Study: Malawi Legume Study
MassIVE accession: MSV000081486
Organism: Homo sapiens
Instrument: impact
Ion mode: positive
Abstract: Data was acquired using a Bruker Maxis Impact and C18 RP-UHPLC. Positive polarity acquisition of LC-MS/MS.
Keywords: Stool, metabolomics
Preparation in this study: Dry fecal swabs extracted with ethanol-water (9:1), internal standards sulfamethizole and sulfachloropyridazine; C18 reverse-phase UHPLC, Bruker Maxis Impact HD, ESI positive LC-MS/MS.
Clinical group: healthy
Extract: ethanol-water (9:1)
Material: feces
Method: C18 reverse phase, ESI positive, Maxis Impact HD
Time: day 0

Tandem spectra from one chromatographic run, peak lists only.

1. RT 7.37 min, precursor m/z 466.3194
intense (above 30% of base peak) at m/z 312.3268, 295.3172, 294.3139, 198.0510.
moderate (10-30%) at m/z 450.3107, 449.3273, 448.3421, 425.7591, 293.1379, 255.2196.

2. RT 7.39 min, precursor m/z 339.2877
intense (above 30% of base peak) at m/z 339.2832, 337.1063.
faint (below 10%) at m/z 337.2710, 336.9850, 299.1638, 268.8649, 261.2559, 257.1263, 215.0914, 132.9903.

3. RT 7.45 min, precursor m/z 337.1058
intense (above 30% of base peak) at m/z 337.1046.
faint (below 10%) at m/z 335.2213, 335.1831, 312.2401, 305.7297, 303.2365, 236.9244, 184.0747, 157.0801, 111.1179.

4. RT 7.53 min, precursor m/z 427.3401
intense (above 30% of base peak) at m/z 427.3399.
moderate (10-30%) at m/z 120.0779, 116.0674, 98.0575, 82.9462.
faint (below 10%) at m/z 425.2866, 386.9817, 186.9538, 184.1391, 90.9776.

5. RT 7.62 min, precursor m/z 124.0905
intense (above 30% of base peak) at m/z 124.0874.
faint (below 10%) at m/z 116.9738, 115.9621, 112.0367, 84.0452, 83.0604.

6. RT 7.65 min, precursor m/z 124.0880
intense (above 30% of base peak) at m/z 124.0880.
faint (below 10%) at m/z 107.0626, 83.0586.

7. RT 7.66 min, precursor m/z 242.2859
intense (above 30% of base peak) at m/z 242.2869.
moderate (10-30%) at m/z 226.1383.
faint (below 10%) at m/z 213.1393, 149.0079, 139.9866, 89.0410, 85.1045.

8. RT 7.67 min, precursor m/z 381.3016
intense (above 30% of base peak) at m/z 381.2996.
faint (below 10%) at m/z 338.3426, 312.8276, 196.1189, 184.0773, 183.1516, 142.9805, 133.1082, 127.1088, 101.0797.

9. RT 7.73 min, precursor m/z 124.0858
intense (above 30% of base peak) at m/z 124.0865.
faint (below 10%) at m/z 107.0622.

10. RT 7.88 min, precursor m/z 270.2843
intense (above 30% of base peak) at m/z 252.2267, 212.0497, 83.0836.

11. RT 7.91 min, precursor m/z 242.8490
intense (above 30% of base peak) at m/z 241.2688, 184.8915, 157.9948, 144.0133, 134.0712, 107.9641, 85.1038.

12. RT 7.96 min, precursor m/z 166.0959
intense (above 30% of base peak) at m/z 166.0959, 124.0873.
moderate (10-30%) at m/z 148.0871, 125.0857, 120.0789, 93.0753.
faint (below 10%) at m/z 150.0659, 149.0712, 123.0462.

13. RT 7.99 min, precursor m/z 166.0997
intense (above 30% of base peak) at m/z 166.0984, 124.0871.
moderate (10-30%) at m/z 148.0866, 125.0739.
faint (below 10%) at m/z 149.0696, 122.0707, 120.0761, 107.0792, 84.0415, 81.0427.

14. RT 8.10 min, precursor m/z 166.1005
intense (above 30% of base peak) at m/z 166.0983, 124.0859.
moderate (10-30%) at m/z 125.0888.
faint (below 10%) at m/z 151.0878, 151.0234, 149.1044, 147.0900, 125.0715, 124.0603, 84.0481.

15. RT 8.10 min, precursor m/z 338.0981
intense (above 30% of base peak) at m/z 298.3116.
moderate (10-30%) at m/z 336.1509, 322.1368, 316.3298, 299.3275, 257.2696, 256.2630, 213.1146, 111.1144.
faint (below 10%) at m/z 169.0350.

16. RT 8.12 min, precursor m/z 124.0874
intense (above 30% of base peak) at m/z 124.0875.
faint (below 10%) at m/z 107.0582.

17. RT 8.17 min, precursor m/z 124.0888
intense (above 30% of base peak) at m/z 124.0873.
faint (below 10%) at m/z 84.0551, 83.0585, 82.0673.

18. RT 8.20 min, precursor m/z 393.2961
intense (above 30% of base peak) at m/z 393.3011, 167.0344, 149.0231.
moderate (10-30%) at m/z 168.0398, 113.1333, 109.0990.
faint (below 10%) at m/z 337.0407, 287.2778, 279.1462, 150.0233.

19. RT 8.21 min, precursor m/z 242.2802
intense (above 30% of base peak) at m/z 242.2836.
moderate (10-30%) at m/z 200.0527.
faint (below 10%) at m/z 240.7407, 184.8899, 157.0778, 142.1554, 130.0515, 90.9760.

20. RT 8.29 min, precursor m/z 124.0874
intense (above 30% of base peak) at m/z 124.0872.
faint (below 10%) at m/z 84.0848, 83.0611.

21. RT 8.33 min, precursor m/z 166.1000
intense (above 30% of base peak) at m/z 166.0960, 124.0873.
faint (below 10%) at m/z 148.0792, 126.0756, 125.0825, 120.0833.

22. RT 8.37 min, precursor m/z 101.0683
intense (above 30% of base peak) at m/z 101.0711.
moderate (10-30%) at m/z 98.0093.

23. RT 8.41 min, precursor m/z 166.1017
intense (above 30% of base peak) at m/z 166.0983, 124.0881.
moderate (10-30%) at m/z 124.0590, 122.0684, 84.0457.
faint (below 10%) at m/z 150.0682, 149.0835, 125.0699, 120.0676, 86.0572.

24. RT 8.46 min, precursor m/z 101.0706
intense (above 30% of base peak) at m/z 101.0706.
faint (below 10%) at m/z 84.0882.

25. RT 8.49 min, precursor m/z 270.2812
intense (above 30% of base peak) at m/z 270.2786.
moderate (10-30%) at m/z 231.1421.
faint (below 10%) at m/z 230.1320, 229.0763, 188.0824, 167.0701, 160.0856, 156.0127, 131.9885, 125.1288.

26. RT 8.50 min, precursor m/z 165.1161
intense (above 30% of base peak) at m/z 124.0873.
moderate (10-30%) at m/z 165.1123, 148.0866, 125.0921, 107.0109, 84.0429, 83.0635.
faint (below 10%) at m/z 147.0923.

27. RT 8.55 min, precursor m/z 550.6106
intense (above 30% of base peak) at m/z 436.5014, 381.2954, 299.3508, 296.2584, 295.2639, 282.2794, 267.1866, 186.1282, 184.8879, 117.0985.

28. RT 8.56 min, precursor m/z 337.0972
intense (above 30% of base peak) at m/z 335.2213, 335.1595, 334.0491, 321.3167, 279.1168, 255.1237, 241.0925, 219.2178, 161.0938, 139.1506.

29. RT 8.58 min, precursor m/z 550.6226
intense (above 30% of base peak) at m/z 550.6292.
faint (below 10%) at m/z 548.5040, 510.0859, 384.7372, 298.3499, 296.3258, 296.2640, 233.1699, 190.8983, 118.0953.

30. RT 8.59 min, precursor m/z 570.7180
intense (above 30% of base peak) at m/z 570.7241.
moderate (10-30%) at m/z 568.5721, 522.8735, 284.2836, 81.0305.
faint (below 10%) at m/z 524.0003, 443.1523, 261.0849, 244.1703, 159.1184.

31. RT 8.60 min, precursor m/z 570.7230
intense (above 30% of base peak) at m/z 570.7189.
moderate (10-30%) at m/z 568.5812, 300.2879, 81.0292.
faint (below 10%) at m/z 565.1191, 558.9052, 490.4832, 259.1028, 252.8820, 247.8364.

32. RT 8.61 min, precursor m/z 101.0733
intense (above 30% of base peak) at m/z 101.0717.
faint (below 10%) at m/z 98.0102, 97.9944, 93.0555, 88.0024, 83.0845.

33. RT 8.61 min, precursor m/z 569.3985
intense (above 30% of base peak) at m/z 567.3837, 517.4868, 371.2523, 371.0822, 310.3189, 284.8251, 273.1795, 207.0286, 184.8873, 162.8968.

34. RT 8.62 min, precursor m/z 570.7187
intense (above 30% of base peak) at m/z 570.7172.
moderate (10-30%) at m/z 184.8873.
faint (below 10%) at m/z 568.5650, 568.3763, 496.5707, 313.2761, 285.8122, 256.1576, 226.9485, 117.0907.

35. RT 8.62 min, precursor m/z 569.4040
intense (above 30% of base peak) at m/z 566.3694, 510.5217, 467.3255, 286.8196, 283.2873, 282.2743, 248.1651, 142.0740, 135.1042, 117.0937.

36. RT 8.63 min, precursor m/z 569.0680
intense (above 30% of base peak) at m/z 545.6816, 310.3637, 310.3049, 305.8700, 216.9242, 215.1414, 186.1189, 184.8963, 117.0914, 116.0842.

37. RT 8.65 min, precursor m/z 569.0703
intense (above 30% of base peak) at m/z 545.8857, 342.7715, 317.0147, 312.3283, 302.7228, 282.1961, 258.1432, 247.8323, 117.0894, 88.0472.

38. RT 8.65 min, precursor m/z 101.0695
intense (above 30% of base peak) at m/z 101.0714.
moderate (10-30%) at m/z 83.0860.

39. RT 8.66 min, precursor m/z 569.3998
intense (above 30% of base peak) at m/z 520.6285, 424.7332, 327.1432, 311.3108, 267.1776, 257.9352, 229.1069, 215.1456, 213.1064, 186.1250.

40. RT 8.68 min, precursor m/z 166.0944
intense (above 30% of base peak) at m/z 124.0876.
moderate (10-30%) at m/z 148.0862, 84.0466.
faint (below 10%) at m/z 150.0679, 134.0925, 123.0823, 120.0771, 109.0762, 85.0404, 83.0621.

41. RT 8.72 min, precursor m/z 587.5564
intense (above 30% of base peak) at m/z 587.5485.
moderate (10-30%) at m/z 585.4519, 583.8970, 299.1375, 184.8900, 117.0947, 80.9480.
faint (below 10%) at m/z 271.1281, 215.1137, 170.9634.

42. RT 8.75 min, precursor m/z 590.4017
intense (above 30% of base peak) at m/z 590.4039, 588.5541, 587.5502.
moderate (10-30%) at m/z 588.3856, 215.1529.
faint (below 10%) at m/z 327.3417, 244.1747, 186.1237, 184.8811, 90.9766.

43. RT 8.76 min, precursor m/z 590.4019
intense (above 30% of base peak) at m/z 590.4024, 588.5569, 587.5506.
faint (below 10%) at m/z 588.4985, 587.4478, 284.8083, 244.1707, 215.1423, 186.1277, 184.8898.

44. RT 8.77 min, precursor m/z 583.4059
intense (above 30% of base peak) at m/z 581.8636, 369.7918, 348.7880, 299.1383, 284.8281, 280.9016, 233.1703, 186.1207, 184.8908, 117.0894.

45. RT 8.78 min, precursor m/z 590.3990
intense (above 30% of base peak) at m/z 590.3992, 588.5555, 587.5479.
faint (below 10%) at m/z 588.3946, 352.8009, 310.3022, 215.1459, 186.1251, 117.0915, 81.0322.

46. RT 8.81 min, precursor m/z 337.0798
intense (above 30% of base peak) at m/z 308.8340, 273.2616, 269.0854, 237.2295, 216.1073, 170.0799, 169.0325, 152.0135, 100.0697, 90.9686.

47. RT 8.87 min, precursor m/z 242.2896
intense (above 30% of base peak) at m/z 223.1714, 214.0696, 186.1090, 184.8891, 166.8815, 154.1379, 99.1102, 89.9503, 85.1029.

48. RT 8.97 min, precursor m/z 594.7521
intense (above 30% of base peak) at m/z 576.5667, 237.2383, 236.2404.
moderate (10-30%) at m/z 577.5811, 265.2712, 264.2708, 254.2473, 184.8929, 175.1337, 117.0927.

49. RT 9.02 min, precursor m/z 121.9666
intense (above 30% of base peak) at m/z 121.9644.
moderate (10-30%) at m/z 122.0939, 122.0720, 121.0770.

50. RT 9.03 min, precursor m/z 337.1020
intense (above 30% of base peak) at m/z 337.1051.
faint (below 10%) at m/z 335.3463, 335.2174, 335.1958, 335.1630, 294.1222, 282.1322, 277.1897, 190.9054, 167.9183.

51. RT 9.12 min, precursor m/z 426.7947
intense (above 30% of base peak) at m/z 165.0908, 90.9761.
moderate (10-30%) at m/z 425.2826, 410.1429, 408.3937, 231.2056, 219.1438, 190.9036, 177.0912, 166.0949.

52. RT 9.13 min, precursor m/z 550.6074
intense (above 30% of base peak) at m/z 299.3550, 298.3463.
moderate (10-30%) at m/z 548.2678, 547.3495, 511.3078, 507.1905, 384.7382, 298.0235, 216.9255, 184.8918.

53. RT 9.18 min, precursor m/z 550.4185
intense (above 30% of base peak) at m/z 550.4177, 458.3653, 298.3468, 173.1323.
moderate (10-30%) at m/z 443.1577, 284.8138, 216.9227, 187.1501, 184.8924, 157.1001.

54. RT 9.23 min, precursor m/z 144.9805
intense (above 30% of base peak) at m/z 121.9661.
moderate (10-30%) at m/z 144.9802, 131.9618.
faint (below 10%) at m/z 123.9675.

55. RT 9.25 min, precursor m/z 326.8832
intense (above 30% of base peak) at m/z 158.9621, 90.9772.
faint (below 10%) at m/z 302.8459, 279.8957, 266.2628, 256.9110, 222.1035, 217.8855, 165.1118, 160.9124.

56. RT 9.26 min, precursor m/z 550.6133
intense (above 30% of base peak) at m/z 298.3475, 158.9634.
moderate (10-30%) at m/z 502.2662, 296.3294, 286.3488, 285.8300, 243.9392, 216.9250, 205.0840, 147.0168.

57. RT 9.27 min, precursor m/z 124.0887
intense (above 30% of base peak) at m/z 124.0869.
faint (below 10%) at m/z 83.0610.

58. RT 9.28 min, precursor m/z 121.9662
intense (above 30% of base peak) at m/z 121.9666.
moderate (10-30%) at m/z 118.9665, 104.9620.

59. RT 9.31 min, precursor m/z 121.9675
intense (above 30% of base peak) at m/z 121.9660.
faint (below 10%) at m/z 120.0428, 116.9368, 98.0068, 84.0631, 82.0660.

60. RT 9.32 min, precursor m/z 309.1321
intense (above 30% of base peak) at m/z 309.1306.
moderate (10-30%) at m/z 292.9854, 267.9992, 218.1033, 82.9439.
faint (below 10%) at m/z 222.8818, 195.9732, 184.8952, 140.9060, 90.9768.

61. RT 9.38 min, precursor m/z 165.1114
intense (above 30% of base peak) at m/z 165.1107, 124.0882.
moderate (10-30%) at m/z 147.9965, 125.0861, 84.0426.
faint (below 10%) at m/z 149.0704, 148.0772, 138.9803, 120.0781, 119.9760.

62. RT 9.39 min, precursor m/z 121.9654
intense (above 30% of base peak) at m/z 121.9664.
moderate (10-30%) at m/z 107.0429, 95.0592.
faint (below 10%) at m/z 83.0624, 82.0625.

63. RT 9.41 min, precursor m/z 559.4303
intense (above 30% of base peak) at m/z 557.4983, 557.3337, 503.3247, 502.7919, 420.7917, 344.7692, 293.9603, 226.9566, 184.8872, 90.9759.

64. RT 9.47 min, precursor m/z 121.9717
intense (above 30% of base peak) at m/z 107.0747, 98.0080, 82.0640.

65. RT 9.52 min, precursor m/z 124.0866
intense (above 30% of base peak) at m/z 124.0873.
faint (below 10%) at m/z 83.0604.

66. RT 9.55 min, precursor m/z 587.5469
intense (above 30% of base peak) at m/z 587.5488.
moderate (10-30%) at m/z 585.4432, 584.3972, 184.8859.
faint (below 10%) at m/z 494.8882, 352.7947, 216.9225, 168.0405, 158.9759, 90.9793.

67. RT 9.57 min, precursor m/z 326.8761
intense (above 30% of base peak) at m/z 158.9632, 90.9763.
faint (below 10%) at m/z 325.0649, 263.8870, 253.1217, 202.9957, 190.8973, 117.9661, 108.9876, 80.9563.

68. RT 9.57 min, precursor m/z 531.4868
intense (above 30% of base peak) at m/z 531.4910, 226.9527.
moderate (10-30%) at m/z 90.9763.
faint (below 10%) at m/z 362.9228, 295.0373, 293.8970, 226.9173, 216.9209, 197.0750, 158.9568.

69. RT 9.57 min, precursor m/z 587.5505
intense (above 30% of base peak) at m/z 587.5482.
moderate (10-30%) at m/z 584.3962.
faint (below 10%) at m/z 585.3237, 558.7245, 362.6794, 297.9043, 286.9177, 226.9486, 216.9220, 99.0809.

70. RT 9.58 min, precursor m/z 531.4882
intense (above 30% of base peak) at m/z 531.4875.
moderate (10-30%) at m/z 226.9517.
faint (below 10%) at m/z 529.3245, 526.5248, 507.9164, 498.3953, 362.9211, 215.1214, 158.9661, 90.9776.

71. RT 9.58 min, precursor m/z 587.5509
intense (above 30% of base peak) at m/z 587.5487.
faint (below 10%) at m/z 584.0617, 494.8834, 420.8880, 261.1084, 226.9521, 190.9028, 158.9656, 120.9864, 77.9556.

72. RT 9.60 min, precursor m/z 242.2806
intense (above 30% of base peak) at m/z 238.0369, 197.9980, 174.0060, 107.9640, 85.1026.
moderate (10-30%) at m/z 202.9225.

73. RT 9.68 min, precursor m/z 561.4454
intense (above 30% of base peak) at m/z 561.4505, 559.5147, 559.3787, 226.9553.
moderate (10-30%) at m/z 558.9693, 354.8787, 339.2013, 190.8972, 158.9617, 90.9762.

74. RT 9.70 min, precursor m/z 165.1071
intense (above 30% of base peak) at m/z 124.0860, 83.0610.
moderate (10-30%) at m/z 148.0868, 125.0812.
faint (below 10%) at m/z 137.1053, 136.9619, 85.0419.

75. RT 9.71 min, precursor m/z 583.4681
intense (above 30% of base peak) at m/z 583.4754.
moderate (10-30%) at m/z 580.5966, 559.3584, 538.9828, 399.9565, 377.9518, 303.2242, 177.0071, 90.9771.
faint (below 10%) at m/z 182.1478.

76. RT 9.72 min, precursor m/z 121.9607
intense (above 30% of base peak) at m/z 81.0472.

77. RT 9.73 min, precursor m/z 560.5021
intense (above 30% of base peak) at m/z 558.5308, 226.9517, 158.9640, 90.0992.
moderate (10-30%) at m/z 352.9957, 310.3170, 295.8714, 278.2509, 181.1080, 90.9769.

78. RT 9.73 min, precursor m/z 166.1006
intense (above 30% of base peak) at m/z 166.0983, 124.0875.
moderate (10-30%) at m/z 125.0859.
faint (below 10%) at m/z 150.0661, 149.0935, 148.0832, 84.0437, 83.0601, 80.9467.

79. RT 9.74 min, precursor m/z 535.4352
intense (above 30% of base peak) at m/z 520.5101, 264.2694.
moderate (10-30%) at m/z 282.2821, 252.2701.
faint (below 10%) at m/z 535.4376, 532.4871, 521.5120, 502.4984, 283.2857, 265.2736.

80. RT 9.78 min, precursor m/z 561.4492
intense (above 30% of base peak) at m/z 561.4482, 559.5143, 559.3829, 264.2680, 226.9512, 158.9641.
moderate (10-30%) at m/z 546.5291, 528.5178, 282.2833, 90.9781.

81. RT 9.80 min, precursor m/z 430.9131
intense (above 30% of base peak) at m/z 226.9519, 90.9769.
moderate (10-30%) at m/z 429.3156, 429.2805, 187.0334, 158.9641.
faint (below 10%) at m/z 429.3716, 429.1718, 304.1580, 170.0363.

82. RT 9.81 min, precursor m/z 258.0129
intense (above 30% of base peak) at m/z 90.9763.
moderate (10-30%) at m/z 256.1149, 189.0123.
faint (below 10%) at m/z 215.1277, 214.0943, 213.0130, 164.9192, 108.9866, 104.0195, 87.9764.

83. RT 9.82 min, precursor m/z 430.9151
intense (above 30% of base peak) at m/z 226.9520.
moderate (10-30%) at m/z 429.3017, 428.2952, 158.9640, 90.9779.
faint (below 10%) at m/z 362.9194, 226.0320, 219.1401, 169.0309, 100.1140.

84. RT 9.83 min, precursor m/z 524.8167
intense (above 30% of base peak) at m/z 522.5912.
moderate (10-30%) at m/z 457.7342, 295.8975, 255.0595, 226.9526, 218.9234, 163.0116.
faint (below 10%) at m/z 522.9872, 448.3699, 184.8962.

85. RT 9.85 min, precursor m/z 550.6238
intense (above 30% of base peak) at m/z 550.6310.
moderate (10-30%) at m/z 298.3481.
faint (below 10%) at m/z 547.9730, 482.9958, 415.0159, 406.9478, 296.3365, 216.9208, 171.9754, 158.9625.

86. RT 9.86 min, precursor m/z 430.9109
intense (above 30% of base peak) at m/z 226.9508, 90.9771.
moderate (10-30%) at m/z 429.2747, 158.9631.
faint (below 10%) at m/z 429.3498, 428.3096, 320.8771, 294.9363, 177.2117, 105.0046.

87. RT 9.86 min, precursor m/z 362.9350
intense (above 30% of base peak) at m/z 226.9519, 158.9641, 90.9769.
moderate (10-30%) at m/z 361.1461.
faint (below 10%) at m/z 361.1955, 317.2263, 309.0039, 207.0990, 90.9535, 85.0653.

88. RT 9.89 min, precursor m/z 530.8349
intense (above 30% of base peak) at m/z 226.9509, 158.9682, 90.9751.
moderate (10-30%) at m/z 402.2855.
faint (below 10%) at m/z 529.2426, 461.3281, 381.1858, 279.0003, 190.9021, 87.9763.

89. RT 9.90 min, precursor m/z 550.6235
intense (above 30% of base peak) at m/z 550.6305.
moderate (10-30%) at m/z 298.3491.
faint (below 10%) at m/z 519.1465, 491.3011, 480.9851, 311.0237, 299.3509, 295.2168, 290.9513, 147.0037.

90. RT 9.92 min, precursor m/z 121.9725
intense (above 30% of base peak) at m/z 105.0476, 98.9482.

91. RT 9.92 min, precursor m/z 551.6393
intense (above 30% of base peak) at m/z 551.6332.
moderate (10-30%) at m/z 298.3488.
faint (below 10%) at m/z 548.6248, 498.9178, 345.2406, 299.3469, 226.9534, 216.9205, 175.9595, 147.1231.

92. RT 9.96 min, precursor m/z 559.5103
intense (above 30% of base peak) at m/z 557.3957, 515.3245, 488.9451, 227.0791, 226.9502, 158.9667.
moderate (10-30%) at m/z 556.4348, 473.2870, 263.9569, 255.1201.

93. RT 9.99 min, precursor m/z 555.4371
intense (above 30% of base peak) at m/z 555.4366, 553.3498, 552.6399.
moderate (10-30%) at m/z 551.6370, 327.2230, 273.1790, 226.9543.
faint (below 10%) at m/z 553.6451, 352.8986, 216.9315.

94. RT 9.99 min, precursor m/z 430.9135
intense (above 30% of base peak) at m/z 226.9505, 90.9769.
moderate (10-30%) at m/z 429.2899, 158.9620.
faint (below 10%) at m/z 429.2487, 428.3103, 362.9184, 233.0360, 150.0881, 87.9760.

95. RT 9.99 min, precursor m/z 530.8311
intense (above 30% of base peak) at m/z 226.9521, 158.9658.
moderate (10-30%) at m/z 324.9995.
faint (below 10%) at m/z 462.0151, 461.0042, 396.8818, 367.1854, 256.9685, 90.9735, 87.9738.

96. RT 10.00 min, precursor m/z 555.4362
intense (above 30% of base peak) at m/z 555.4368, 553.8464, 553.3416, 552.6329, 327.2289.
moderate (10-30%) at m/z 553.2943, 352.8898, 273.1839, 243.1118, 158.9651.

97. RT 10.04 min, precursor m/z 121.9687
intense (above 30% of base peak) at m/z 121.9673.
faint (below 10%) at m/z 82.0649.

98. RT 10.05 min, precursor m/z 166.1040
intense (above 30% of base peak) at m/z 124.0864.
moderate (10-30%) at m/z 150.1022, 125.0694.
faint (below 10%) at m/z 149.0706, 123.0874.

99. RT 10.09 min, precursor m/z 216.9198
intense (above 30% of base peak) at m/z 90.9763, 82.9479, 80.9488.
moderate (10-30%) at m/z 178.1451.

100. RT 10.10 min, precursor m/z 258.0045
intense (above 30% of base peak) at m/z 90.9766.
moderate (10-30%) at m/z 190.0205, 172.2121.
faint (below 10%) at m/z 208.9182, 155.9704, 147.0125, 120.9867, 107.9672, 91.9860, 87.9798.
